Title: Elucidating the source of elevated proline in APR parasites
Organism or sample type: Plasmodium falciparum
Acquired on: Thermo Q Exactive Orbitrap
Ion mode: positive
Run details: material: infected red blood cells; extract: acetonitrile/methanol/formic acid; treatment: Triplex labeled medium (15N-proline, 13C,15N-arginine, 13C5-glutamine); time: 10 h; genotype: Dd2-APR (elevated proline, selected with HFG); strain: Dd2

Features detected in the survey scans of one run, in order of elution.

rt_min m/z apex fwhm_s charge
14.47 721.529 1.9e5 3 -
14.48 721.099 3.2e5 1 -
14.48 214.172 1.7e5 5 -
14.48 658.699 1.4e5 2 -
14.49 757.104 2.2e5 2 2
14.49 214.100 1.4e5 5 -
14.49 720.575 1.1e5 2 -
14.49 77.038 4.2e5 3 1
14.49 720.527 1.3e5 2 -
14.50 722.289 1.7e5 5 -
14.50 719.193 1.5e5 2 -
14.51 723.142 1.2e5 2 -
14.52 720.475 1.1e5 1 -
14.53 214.100 1.5e5 12 -
14.56 722.384 1.2e5 8 -
14.57 757.454 1.9e5 3 -
14.59 688.411 1.7e5 2 -
14.59 214.170 1.5e5 2 -
14.59 100.079 2.0e5 6 -
14.59 721.575 1.2e5 3 -
14.60 721.431 2.0e5 2 -
14.60 758.402 1.8e5 2 -
14.60 720.481 1.4e5 2 -
14.61 214.172 1.7e5 3 -
14.61 77.038 4.5e5 7 -
14.61 757.403 2.9e5 3 -
14.61 757.152 2.2e5 2 -
14.61 688.550 1.3e5 3 -
14.62 722.194 1.2e5 4 -
14.62 214.121 1.2e5 2 -
14.62 721.241 2.8e5 2 -
14.62 721.098 2.3e5 1 1
14.64 688.459 1.3e5 8 -
14.65 77.038 4.5e5 2 -
14.65 214.081 1.6e5 3 -
14.65 735.865 1.3e5 4 -
14.66 720.429 1.5e5 3 -
14.66 214.055 1.3e5 7 -
14.67 721.337 2.3e5 2 -
14.68 214.101 1.4e5 7 -
14.68 757.503 1.6e5 2 1
14.68 736.102 1.1e5 1 -
14.69 77.038 4.4e5 3 1
14.70 772.707 1.3e5 2 -
14.70 721.289 2.5e5 3 -
14.70 702.370 1.4e5 2 -
14.71 100.078 2.3e5 2 -
14.71 688.459 1.2e5 3 -
14.71 735.865 1.6e5 2 -
14.72 214.081 1.3e5 2 -
14.72 736.056 1.2e5 5 -
14.72 688.594 1.1e5 3 -
14.73 688.685 1.1e5 1 -
14.73 757.304 2.8e5 2 -
14.73 772.606 2.1e5 1 -
14.74 757.103 1.5e5 3 -
14.74 735.770 1.4e5 5 -
14.74 77.038 4.8e5 7 -
14.74 214.101 1.4e5 5 -
14.76 214.173 1.7e5 2 -
14.77 721.049 1.2e5 3 -
14.78 772.506 1.3e5 2 -
14.79 772.556 1.4e5 3 -
14.79 735.721 1.2e5 6 -
14.79 772.456 1.2e5 2 -
14.80 735.915 1.4e5 1 -
14.80 757.252 1.7e5 2 -
14.83 721.432 1.7e5 1 1
14.83 772.507 1.6e5 3 -
14.83 757.352 1.7e5 4 -
14.83 100.102 1.3e5 4 -
14.83 100.079 1.3e5 6 -
14.84 214.125 1.1e5 6 -
14.85 214.100 1.6e5 4 -
14.85 721.384 1.6e5 3 -
14.86 214.079 1.7e5 13 -
14.86 772.708 1.2e5 3 -
14.87 721.146 1.5e5 2 -
14.87 216.095 1.1e5 57 -
14.87 772.758 1.4e5 2 -
14.88 735.960 1.6e5 2 -
14.89 757.452 1.2e5 4 -
14.89 772.456 1.1e5 2 -
14.91 735.910 1.3e5 3 -
14.91 721.479 1.3e5 2 -
14.91 214.008 1.8e5 6 -
14.91 735.865 1.1e5 5 -
14.92 772.605 1.2e5 2 -
14.93 721.289 1.9e5 2 -
14.93 721.242 1.9e5 1 -
14.94 721.194 1.6e5 5 -
14.94 757.254 2.1e5 2 -
14.95 721.384 2.0e5 2 -
14.98 757.454 1.2e5 2 -
14.99 721.336 2.0e5 2 -
14.99 721.096 1.3e5 3 -
15.00 214.007 1.7e5 1 -
15.00 721.383 1.4e5 2 -
15.00 214.059 1.3e5 3 -
15.01 757.203 1.2e5 2 -
15.01 214.122 1.4e5 3 -
15.03 100.087 1.1e5 1 -
15.03 214.007 1.9e5 1 -
15.03 721.431 1.2e5 5 -
15.03 772.706 1.3e5 1 -
15.04 100.080 1.1e5 1 -
15.05 214.056 1.5e5 6 -
15.05 100.102 1.4e5 3 -
15.06 721.146 1.2e5 1 -
15.07 214.172 1.8e5 2 -
15.09 100.087 1.3e5 2 -
15.09 214.124 1.7e5 3 -
15.10 757.304 1.8e5 1 -
15.10 214.081 1.4e5 5 -
15.10 100.050 1.2e5 2 -
15.10 214.055 1.6e5 1 -
15.10 100.102 1.3e5 2 -
15.10 100.065 1.2e5 1 -
15.11 721.242 1.4e5 3 -
15.11 100.049 1.3e5 1 -
15.12 214.125 1.6e5 1 -
15.14 214.101 1.7e5 17 -
15.14 214.056 1.4e5 2 -
15.16 214.122 1.6e5 3 -
15.18 757.352 1.4e5 1 -
15.18 757.251 1.2e5 1 -
15.19 214.079 1.5e5 18 -
15.20 214.056 1.7e5 3 -
15.21 214.125 1.5e5 2 -
15.23 214.099 1.3e5 7 -
15.24 100.049 1.4e5 1 -
15.24 214.121 1.1e5 1 -
15.26 214.173 1.9e5 1 -
15.26 100.102 1.4e5 5 -
15.26 100.087 1.1e5 4 -
15.26 721.097 1.4e5 2 -
15.26 214.054 1.2e5 7 -
15.28 214.009 1.8e5 1 -
15.28 214.101 1.6e5 8 -
15.28 757.303 1.3e5 4 -
15.29 721.289 1.6e5 2 -
15.29 721.337 1.2e5 11 -
15.32 757.102 1.2e5 2 -
15.33 757.204 1.3e5 2 -
15.36 141.959 5.9e5 73 -
15.36 214.173 1.9e5 6 -
15.36 214.079 1.8e5 12 -
15.36 721.243 1.2e5 2 -
15.37 214.008 1.8e5 3 -
15.39 757.252 1.3e5 3 1
15.40 721.480 1.1e5 2 -
15.44 214.100 1.5e5 6 -
15.44 214.057 1.5e5 17 -
15.46 214.173 1.8e5 1 -
15.50 721.242 1.7e5 1 -
15.51 214.101 1.8e5 7 -
15.55 214.009 1.8e5 1 -
15.56 214.172 2.0e5 6 -
15.56 214.079 1.6e5 27 -
15.56 215.089 1.3e5 2 -
15.56 216.097 1.2e5 43 -
15.57 206.152 2.7e5 14 -
15.57 214.124 1.4e5 14 -
15.59 100.102 1.5e5 3 -
15.60 214.007 1.9e5 4 -
15.60 214.101 1.8e5 5 -
15.62 146.165 4.1e5 46 -
15.62 721.288 1.2e5 2 -
15.63 214.081 1.4e5 9 -
15.64 214.007 1.9e5 1 -
15.65 214.010 1.8e5 9 -
15.69 214.170 1.8e5 5 -
15.72 214.008 1.9e5 6 -
15.73 141.959 7.1e5 29 -
15.75 214.101 1.9e5 10 -
15.82 214.122 1.3e5 3 -
15.82 214.173 2.0e5 13 -
15.83 214.007 1.9e5 3 -
15.84 214.101 1.8e5 6 -
15.90 141.959 6.7e5 5 -
15.95 214.010 1.9e5 4 -
